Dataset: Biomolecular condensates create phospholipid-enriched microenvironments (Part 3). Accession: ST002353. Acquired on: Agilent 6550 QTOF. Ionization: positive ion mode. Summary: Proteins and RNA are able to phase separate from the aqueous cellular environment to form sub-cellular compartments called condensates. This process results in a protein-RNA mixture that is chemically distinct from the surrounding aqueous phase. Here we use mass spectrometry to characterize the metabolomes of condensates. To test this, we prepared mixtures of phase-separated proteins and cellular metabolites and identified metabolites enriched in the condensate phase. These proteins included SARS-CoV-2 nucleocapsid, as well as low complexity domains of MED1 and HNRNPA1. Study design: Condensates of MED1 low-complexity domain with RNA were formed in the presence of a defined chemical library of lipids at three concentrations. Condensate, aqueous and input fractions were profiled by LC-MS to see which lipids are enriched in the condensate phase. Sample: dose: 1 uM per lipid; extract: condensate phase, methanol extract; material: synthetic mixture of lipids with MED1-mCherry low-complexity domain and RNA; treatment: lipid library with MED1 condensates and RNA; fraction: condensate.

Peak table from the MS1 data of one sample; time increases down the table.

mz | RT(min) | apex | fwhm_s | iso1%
171.138 | 0.86 | 3.5e4 | 43 | -
370.259 | 0.86 | 3.2e4 | 42 | -
224.165 | 0.86 | 3.2e4 | 40 | -
209.189 | 0.86 | 3.1e4 | 40 | -
421.336 | 0.86 | 3.0e4 | 29 | -
280.191 | 0.86 | 3.0e4 | 41 | -
354.286 | 0.86 | 2.7e4 | 41 | -
222.121 | 0.86 | 2.3e4 | 9 | -
432.238 | 0.88 | 4.0e4 | 40 | -
199.169 | 0.88 | 3.2e4 | 42 | -
330.265 | 0.88 | 2.4e4 | 25 | -
651.987 | 0.94 | 2.3e4 | 4 | -
706.453 | 0.96 | 2.5e4 | 23 | -
934.640 | 1.06 | 4.1e4 | 22 | 60
344.228 | 1.06 | 2.7e4 | 13 | -
358.241 | 1.06 | 2.4e4 | 10 | -
438.380 | 1.06 | 2.3e4 | 13 | -
452.396 | 1.06 | 2.3e4 | 13 | -
466.411 | 1.06 | 1.9e4 | 6 | -
424.364 | 1.08 | 2.6e4 | 13 | -
355.285 | 1.08 | 2.4e4 | 25 | -
336.326 | 1.08 | 2.1e4 | 16 | -
330.212 | 1.08 | 1.7e4 | 7 | -
253.179 | 1.09 | 1.9e4 | 13 | -
372.239 | 1.11 | 3.0e4 | 23 | -
496.422 | 1.11 | 2.5e4 | 12 | -
341.270 | 1.11 | 2.4e4 | 25 | -
510.437 | 1.11 | 2.1e4 | 10 | -
775.594 | 1.11 | 1.8e4 | 12 | -
553.274 | 1.12 | 3.0e4 | 15 | -
468.391 | 1.12 | 2.8e4 | 12 | -
308.187 | 1.12 | 2.1e4 | 24 | -
482.406 | 1.12 | 2.1e4 | 13 | -
342.302 | 1.12 | 2.0e4 | 16 | -
308.279 | 1.12 | 1.7e4 | 11 | -
344.282 | 1.12 | 1.7e4 | 13 | -
309.279 | 1.12 | 1.5e4 | 10 | -
325.273 | 1.14 | 3.2e4 | 26 | -
317.056 | 1.14 | 3.0e4 | 22 | -
323.185 | 1.14 | 2.9e4 | 42 | -
284.295 | 1.14 | 2.4e4 | 14 | -
251.200 | 1.14 | 1.9e4 | 14 | -
328.286 | 1.14 | 1.9e4 | 15 | -
285.133 | 1.14 | 1.7e4 | 9 | -
370.334 | 1.14 | 1.6e4 | 10 | -
327.254 | 1.16 | 2.6e4 | 26 | -
346.259 | 1.16 | 1.7e4 | 12 | -
281.210 | 1.16 | 1.7e4 | 9 | -
129.065 | 1.16 | 1.7e4 | 8 | -
279.231 | 1.16 | 1.7e4 | 10 | -
554.463 | 1.16 | 1.6e4 | 7 | -
169.087 | 1.16 | 1.6e4 | 8 | -
219.102 | 1.16 | 1.5e4 | 7 | -
165.090 | 1.16 | 1.5e4 | 9 | -
313.273 | 1.18 | 4.2e4 | 42 | -
254.175 | 1.18 | 4.2e4 | 42 | -
299.258 | 1.18 | 3.5e4 | 27 | -
195.138 | 1.18 | 3.4e4 | 42 | -
285.207 | 1.18 | 3.3e4 | 42 | -
239.162 | 1.18 | 3.1e4 | 11 | -
368.255 | 1.18 | 3.0e4 | 33 | -
257.211 | 1.18 | 2.5e4 | 27 | -
341.196 | 1.18 | 2.3e4 | 15 | -
339.289 | 1.18 | 2.3e4 | 25 | -
267.229 | 1.18 | 2.2e4 | 15 | -
259.158 | 1.18 | 2.1e4 | 11 | -
161.096 | 1.18 | 2.1e4 | 12 | -
111.044 | 1.18 | 1.9e4 | 10 | -
300.255 | 1.18 | 1.9e4 | 15 | -
540.448 | 1.18 | 1.9e4 | 10 | -
358.297 | 1.18 | 1.9e4 | 10 | -
309.205 | 1.18 | 1.8e4 | 10 | -
369.336 | 1.18 | 1.8e4 | 10 | -
569.435 | 1.18 | 1.7e4 | 8 | -
369.301 | 1.18 | 1.7e4 | 13 | -
229.179 | 1.18 | 1.5e4 | 7 | -
311.257 | 1.19 | 4.1e4 | 42 | -
327.289 | 1.19 | 3.0e4 | 27 | -
249.185 | 1.19 | 2.8e4 | 25 | -
416.215 | 1.19 | 2.8e4 | 25 | -
229.144 | 1.19 | 2.6e4 | 26 | -
314.271 | 1.19 | 2.4e4 | 25 | -
223.169 | 1.19 | 2.4e4 | 26 | -
372.316 | 1.19 | 2.1e4 | 16 | -
287.226 | 1.19 | 2.0e4 | 10 | -
273.208 | 1.19 | 1.9e4 | 10 | -
585.430 | 1.19 | 1.8e4 | 13 | -
355.232 | 1.19 | 1.8e4 | 13 | -
281.247 | 1.19 | 1.7e4 | 9 | -
287.187 | 1.19 | 1.7e4 | 10 | -
172.097 | 1.19 | 1.7e4 | 7 | -
357.297 | 1.19 | 1.7e4 | 8 | -
95.085 | 1.19 | 1.7e4 | 9 | -
232.155 | 1.19 | 1.6e4 | 10 | -
526.432 | 1.19 | 1.6e4 | 9 | -
332.243 | 1.19 | 1.6e4 | 10 | -
623.328 | 1.19 | 1.5e4 | 5 | -
419.088 | 1.19 | 1.5e4 | 5 | -
255.160 | 1.19 | 1.4e4 | 7 | -
583.414 | 1.19 | 1.4e4 | 6 | -
429.249 | 1.19 | 1.3e4 | 5 | -
262.180 | 1.19 | 1.3e4 | 7 | -
297.242 | 1.21 | 4.3e4 | 42 | -
283.226 | 1.21 | 4.2e4 | 42 | -
227.164 | 1.21 | 4.0e4 | 42 | -
297.279 | 1.21 | 3.9e4 | 42 | -
149.060 | 1.21 | 3.5e4 | 42 | -
532.354 | 1.21 | 3.2e4 | 15 | 55
257.176 | 1.21 | 3.2e4 | 42 | -
299.222 | 1.21 | 3.0e4 | 29 | -
267.196 | 1.21 | 2.9e4 | 26 | -
236.128 | 1.21 | 2.9e4 | 24 | -
271.226 | 1.21 | 2.9e4 | 30 | -
131.082 | 1.21 | 2.6e4 | 13 | -
267.123 | 1.21 | 2.5e4 | 16 | -
246.171 | 1.21 | 2.5e4 | 26 | -
309.171 | 1.21 | 2.5e4 | 20 | -
349.346 | 1.21 | 2.4e4 | 17 | -
355.320 | 1.21 | 2.4e4 | 25 | -
267.159 | 1.21 | 2.2e4 | 14 | -
230.175 | 1.21 | 2.2e4 | 14 | -
256.263 | 1.21 | 2.2e4 | 12 | -
210.117 | 1.21 | 2.2e4 | 12 | -
211.133 | 1.21 | 2.1e4 | 13 | -
328.212 | 1.21 | 2.1e4 | 12 | -
167.107 | 1.21 | 2.0e4 | 12 | -
325.310 | 1.21 | 2.0e4 | 14 | -
363.362 | 1.21 | 2.0e4 | 12 | -
343.287 | 1.21 | 2.0e4 | 11 | -
512.417 | 1.21 | 1.9e4 | 8 | -
265.181 | 1.21 | 1.9e4 | 13 | -
289.250 | 1.21 | 1.8e4 | 10 | -
272.223 | 1.21 | 1.8e4 | 10 | -
316.251 | 1.21 | 1.8e4 | 10 | -
261.242 | 1.21 | 1.8e4 | 8 | -
215.128 | 1.21 | 1.7e4 | 9 | -
629.152 | 1.21 | 1.7e4 | 6 | -
278.211 | 1.21 | 1.7e4 | 11 | -
200.129 | 1.21 | 1.7e4 | 5 | -
275.164 | 1.21 | 1.7e4 | 8 | -
265.215 | 1.21 | 1.7e4 | 7 | -
383.351 | 1.21 | 1.6e4 | 10 | -
305.271 | 1.21 | 1.6e4 | 9 | -
216.159 | 1.21 | 1.6e4 | 10 | -
185.153 | 1.21 | 1.6e4 | 11 | -
386.328 | 1.21 | 1.6e4 | 8 | -
302.235 | 1.21 | 1.5e4 | 8 | -
199.097 | 1.21 | 1.5e4 | 6 | -
211.169 | 1.21 | 1.5e4 | 7 | -
282.279 | 1.21 | 1.5e4 | 5 | -
270.171 | 1.21 | 1.5e4 | 5 | -
318.227 | 1.21 | 1.4e4 | 9 | -
274.201 | 1.21 | 1.4e4 | 8 | -
212.165 | 1.21 | 1.3e4 | 5 | -
195.102 | 1.21 | 1.3e4 | 5 | -
283.263 | 1.23 | 3.9e4 | 42 | -
285.242 | 1.23 | 3.8e4 | 42 | -
213.149 | 1.23 | 3.5e4 | 42 | -
271.191 | 1.23 | 3.4e4 | 41 | -
313.237 | 1.23 | 3.3e4 | 42 | -
342.227 | 1.23 | 3.2e4 | 42 | -
341.305 | 1.23 | 3.1e4 | 25 | -
243.160 | 1.23 | 2.8e4 | 27 | -
181.122 | 1.23 | 2.4e4 | 16 | -
301.240 | 1.23 | 2.3e4 | 16 | -
199.134 | 1.23 | 2.3e4 | 14 | -
243.195 | 1.23 | 2.2e4 | 16 | -
163.075 | 1.23 | 2.2e4 | 13 | -
265.252 | 1.23 | 2.1e4 | 12 | -
329.271 | 1.23 | 2.0e4 | 10 | -
183.102 | 1.23 | 2.0e4 | 13 | -
253.215 | 1.23 | 2.0e4 | 12 | -
259.193 | 1.23 | 2.0e4 | 8 | -
286.239 | 1.23 | 2.0e4 | 13 | -
239.199 | 1.23 | 1.9e4 | 11 | -
225.184 | 1.23 | 1.9e4 | 10 | -
313.145 | 1.23 | 1.7e4 | 9 | -
295.262 | 1.23 | 1.7e4 | 6 | -
244.191 | 1.23 | 1.7e4 | 11 | -
279.269 | 1.23 | 1.7e4 | 7 | -
109.101 | 1.23 | 1.7e4 | 7 | -
327.078 | 1.23 | 1.7e4 | 8 | -
339.335 | 1.23 | 1.6e4 | 7 | -
273.175 | 1.23 | 1.6e4 | 9 | -
518.339 | 1.23 | 1.5e4 | 5 | -
338.233 | 1.23 | 1.5e4 | 6 | -
283.189 | 1.23 | 1.4e4 | 5 | -
275.257 | 1.23 | 1.4e4 | 4 | -
153.091 | 1.23 | 1.3e4 | 5 | -
242.180 | 1.23 | 1.3e4 | 5 | -
1194.817 | 1.24 | 2.0e4 | 4 | -
570.455 | 1.24 | 1.4e4 | 5 | -
431.235 | 1.24 | 1.2e4 | 4 | -
914.431 | 1.26 | 1.5e4 | 5 | -
556.443 | 1.26 | 1.4e4 | 4 | -
943.422 | 1.27 | 4.3e4 | 9 | -
219.174 | 1.27 | 3.1e4 | 11 | -
1388.684 | 1.27 | 2.4e4 | 4 | 92
918.373 | 1.27 | 1.8e4 | 7 | 62
1371.658 | 1.27 | 1.3e4 | 4 | 90
907.350 | 1.27 | 1.2e4 | 7 | -
711.345 | 1.29 | 1.9e4 | 7 | -
683.315 | 1.29 | 1.8e4 | 7 | -
698.498 | 1.29 | 1.2e4 | 6 | 45
548.504 | 1.29 | 1.0e4 | 6 | -
904.875 | 1.29 | 6.8e3 | 5 | -
817.549 | 1.29 | 5.6e3 | 4 | -
902.897 | 1.31 | 2.9e4 | 6 | -
30.553 | 1.31 | 1.1e4 | 5 | -
30.611 | 1.31 | 9.5e3 | 4 | -
1336.576 | 1.31 | 8.9e3 | 4 | 198
713.358 | 1.31 | 5.5e3 | 4 | -
685.327 | 1.31 | 5.5e3 | 4 | -
695.444 | 1.32 | 2.9e4 | 6 | 47
1325.900 | 1.32 | 1.8e4 | 5 | 84
655.284 | 1.32 | 1.5e4 | 5 | -
607.392 | 1.32 | 1.5e4 | 6 | 47
31.556 | 1.32 | 1.4e4 | 4 | -
31.497 | 1.32 | 1.3e4 | 4 | -
712.470 | 1.32 | 1.3e4 | 5 | -
31.616 | 1.32 | 1.1e4 | 4 | -
31.437 | 1.32 | 9.0e3 | 4 | -
670.469 | 1.32 | 8.9e3 | 6 | -
406.233 | 1.32 | 6.7e3 | 5 | -
623.386 | 1.34 | 3.3e4 | 6 | 42
611.365 | 1.34 | 2.7e4 | 6 | 43
647.459 | 1.34 | 2.2e4 | 8 | 48
586.439 | 1.34 | 2.1e4 | 6 | 46
627.251 | 1.34 | 1.4e4 | 5 | -
1221.046 | 1.34 | 1.3e4 | 4 | 93
575.490 | 1.34 | 1.2e4 | 4 | -
221.153 | 1.34 | 1.1e4 | 6 | -
708.511 | 1.34 | 1.0e4 | 7 | -
679.448 | 1.34 | 1.0e4 | 5 | -
674.594 | 1.34 | 8.9e3 | 4 | -
708.562 | 1.36 | 2.6e4 | 4 | 42
531.275 | 1.36 | 1.7e4 | 4 | -
547.459 | 1.36 | 1.6e4 | 4 | -
583.388 | 1.36 | 1.4e4 | 5 | -
758.030 | 1.36 | 1.3e4 | 4 | -
489.314 | 1.36 | 9.3e3 | 4 | -
441.191 | 1.37 | 3.4e4 | 4 | -
457.287 | 1.37 | 2.7e4 | 4 | -
561.488 | 1.39 | 4.3e4 | 4 | -
189.112 | 1.39 | 3.2e4 | 4 | -
381.986 | 1.39 | 2.3e4 | 7 | -
767.507 | 1.42 | 3.7e4 | 5 | -
254.211 | 1.44 | 2.8e4 | 17 | -
407.302 | 1.44 | 2.8e4 | 12 | -
191.143 | 1.46 | 4.2e4 | 10 | -
668.350 | 1.46 | 4.0e4 | 7 | -
173.132 | 1.46 | 3.5e4 | 9 | -
312.325 | 1.49 | 2.1e4 | 8 | -
119.085 | 1.51 | 2.9e4 | 10 | -
281.138 | 1.51 | 2.5e4 | 10 | -
282.278 | 1.51 | 1.9e4 | 9 | -
409.282 | 1.52 | 3.7e4 | 7 | -
464.431 | 1.52 | 2.9e4 | 5 | -
387.312 | 1.52 | 2.4e4 | 8 | -
404.209 | 1.52 | 2.2e4 | 6 | -
284.294 | 1.52 | 2.1e4 | 10 | -
319.294 | 1.52 | 1.8e4 | 7 | -
368.316 | 1.54 | 3.4e4 | 11 | -
263.236 | 1.54 | 3.2e4 | 11 | -
354.228 | 1.54 | 3.1e4 | 5 | -
414.322 | 1.54 | 2.1e4 | 6 | -
332.281 | 1.54 | 1.9e4 | 7 | -
595.422 | 1.54 | 1.6e4 | 8 | -
329.196 | 1.56 | 4.4e4 | 7 | -
370.331 | 1.56 | 3.6e4 | 8 | -
191.179 | 1.56 | 2.9e4 | 7 | -
408.368 | 1.56 | 2.6e4 | 6 | -
225.194 | 1.56 | 2.5e4 | 6 | -
298.274 | 1.56 | 2.0e4 | 8 | -
400.307 | 1.56 | 2.0e4 | 6 | -
372.238 | 1.56 | 2.0e4 | 10 | -
322.294 | 1.56 | 2.0e4 | 4 | -
871.380 | 1.56 | 1.9e4 | 9 | -
151.096 | 1.56 | 1.9e4 | 6 | -
305.269 | 1.56 | 1.6e4 | 6 | -
209.187 | 1.56 | 1.5e4 | 6 | -
256.262 | 1.56 | 1.4e4 | 5 | -
256.227 | 1.57 | 4.3e4 | 8 | -
291.256 | 1.57 | 3.9e4 | 7 | -
308.285 | 1.57 | 3.8e4 | 5 | -
296.258 | 1.57 | 3.5e4 | 7 | -
341.268 | 1.57 | 1.8e4 | 7 | -
399.309 | 1.57 | 1.8e4 | 5 | -
278.248 | 1.57 | 1.7e4 | 5 | -
290.160 | 1.57 | 1.6e4 | 6 | -
135.116 | 1.57 | 1.4e4 | 6 | -
307.299 | 1.57 | 1.4e4 | 7 | -
363.310 | 1.59 | 3.5e4 | 5 | -
280.262 | 1.59 | 3.2e4 | 6 | -
255.202 | 1.59 | 2.5e4 | 4 | -
277.240 | 1.59 | 2.4e4 | 6 | -
237.221 | 1.59 | 1.9e4 | 9 | -
930.191 | 1.59 | 1.6e4 | 6 | -
372.273 | 1.59 | 1.6e4 | 5 | -
323.185 | 1.59 | 1.4e4 | 6 | -
175.147 | 1.60 | 2.4e4 | 6 | -
109.100 | 1.60 | 2.2e4 | 11 | -
97.064 | 1.60 | 1.8e4 | 9 | -
332.028 | 1.60 | 1.5e4 | 4 | -
181.122 | 1.60 | 1.4e4 | 4 | -
251.199 | 1.60 | 1.1e4 | 5 | -
253.179 | 1.60 | 1.0e4 | 5 | -
260.165 | 1.62 | 4.1e4 | 9 | -
443.335 | 1.62 | 3.7e4 | 5 | -
444.378 | 1.62 | 3.4e4 | 11 | -
123.080 | 1.62 | 3.2e4 | 11 | -
272.221 | 1.62 | 2.8e4 | 10 | -
95.085 | 1.62 | 2.8e4 | 11 | -
242.211 | 1.62 | 2.7e4 | 12 | -
227.199 | 1.62 | 2.7e4 | 7 | -
250.178 | 1.62 | 2.5e4 | 6 | -
258.206 | 1.62 | 2.0e4 | 8 | -
241.181 | 1.62 | 2.0e4 | 8 | -
122.096 | 1.62 | 1.9e4 | 10 | -
213.184 | 1.62 | 1.8e4 | 9 | -
213.148 | 1.62 | 1.7e4 | 7 | -
629.152 | 1.62 | 1.7e4 | 7 | -
391.283 | 1.62 | 1.6e4 | 7 | -
236.128 | 1.62 | 1.6e4 | 7 | -
211.133 | 1.62 | 1.6e4 | 7 | -
271.190 | 1.62 | 1.6e4 | 8 | -
355.330 | 1.62 | 1.5e4 | 5 | -
171.137 | 1.62 | 1.5e4 | 7 | -
89.070 | 1.62 | 1.5e4 | 7 | -
283.263 | 1.62 | 1.5e4 | 6 | -
370.258 | 1.62 | 1.4e4 | 6 | -
325.273 | 1.62 | 1.4e4 | 7 | -
199.168 | 1.62 | 1.4e4 | 8 | -
223.168 | 1.62 | 1.4e4 | 6 | -
273.173 | 1.62 | 1.4e4 | 6 | -
121.050 | 1.62 | 1.3e4 | 7 | -
285.241 | 1.62 | 1.3e4 | 7 | -
121.100 | 1.62 | 1.3e4 | 7 | -
227.128 | 1.62 | 1.3e4 | 5 | -
197.153 | 1.62 | 1.3e4 | 6 | -
199.133 | 1.62 | 1.3e4 | 5 | -
212.169 | 1.62 | 1.3e4 | 4 | -
111.043 | 1.62 | 1.3e4 | 5 | -
336.205 | 1.62 | 1.3e4 | 5 | -
354.284 | 1.62 | 1.3e4 | 6 | -
287.186 | 1.62 | 1.2e4 | 4 | -
240.195 | 1.62 | 1.2e4 | 7 | -
354.232 | 1.62 | 1.2e4 | 6 | -
153.090 | 1.62 | 1.2e4 | 7 | -
280.189 | 1.62 | 1.2e4 | 5 | -
215.127 | 1.62 | 1.2e4 | 4 | -
221.172 | 1.62 | 1.2e4 | 8 | -
200.129 | 1.62 | 1.1e4 | 4 | -
341.303 | 1.62 | 1.1e4 | 4 | -
230.175 | 1.62 | 1.1e4 | 5 | -
269.174 | 1.62 | 1.0e4 | 4 | -
300.255 | 1.62 | 9.4e3 | 4 | -
254.174 | 1.64 | 2.5e4 | 8 | -
773.587 | 1.64 | 2.1e4 | 8 | -
307.201 | 1.64 | 2.1e4 | 7 | -
309.207 | 1.64 | 2.1e4 | 5 | -
241.215 | 1.64 | 2.0e4 | 9 | -
386.326 | 1.64 | 2.0e4 | 9 | -
332.183 | 1.64 | 1.9e4 | 5 | -
267.159 | 1.64 | 1.8e4 | 7 | -
313.163 | 1.64 | 1.8e4 | 5 | -
311.256 | 1.64 | 1.7e4 | 6 | -
169.086 | 1.64 | 1.5e4 | 8 | -
286.244 | 1.64 | 1.5e4 | 5 | -
173.083 | 1.64 | 1.4e4 | 5 | -
297.277 | 1.64 | 1.4e4 | 7 | -
314.269 | 1.64 | 1.4e4 | 6 | -
165.053 | 1.64 | 1.4e4 | 5 | -
330.264 | 1.64 | 1.4e4 | 6 | -
243.159 | 1.64 | 1.4e4 | 6 | -
257.174 | 1.64 | 1.4e4 | 7 | -
137.095 | 1.64 | 1.3e4 | 5 | -
236.164 | 1.64 | 1.3e4 | 6 | -
149.059 | 1.64 | 1.3e4 | 4 | -
342.226 | 1.64 | 1.3e4 | 6 | -
141.090 | 1.64 | 1.2e4 | 5 | -
299.221 | 1.64 | 1.2e4 | 6 | -
197.117 | 1.64 | 1.2e4 | 4 | -
327.253 | 1.64 | 1.2e4 | 6 | -
302.196 | 1.64 | 1.2e4 | 4 | -
111.080 | 1.64 | 1.1e4 | 5 | -
342.301 | 1.64 | 1.1e4 | 5 | -
155.105 | 1.64 | 1.1e4 | 7 | -
217.107 | 1.64 | 1.1e4 | 4 | -
265.180 | 1.64 | 1.0e4 | 4 | -
267.123 | 1.64 | 9.7e3 | 6 | -
341.195 | 1.64 | 8.3e3 | 5 | -
740.554 | 1.66 | 4.1e4 | 6 | -
1101.818 | 1.66 | 3.8e4 | 4 | -
317.056 | 1.66 | 2.7e4 | 10 | -
383.983 | 1.66 | 2.0e4 | 8 | -
183.101 | 1.66 | 1.4e4 | 6 | -
437.372 | 1.67 | 3.6e4 | 3 | -
360.042 | 1.67 | 3.0e4 | 4 | -
274.202 | 1.67 | 1.1e4 | 5 | -
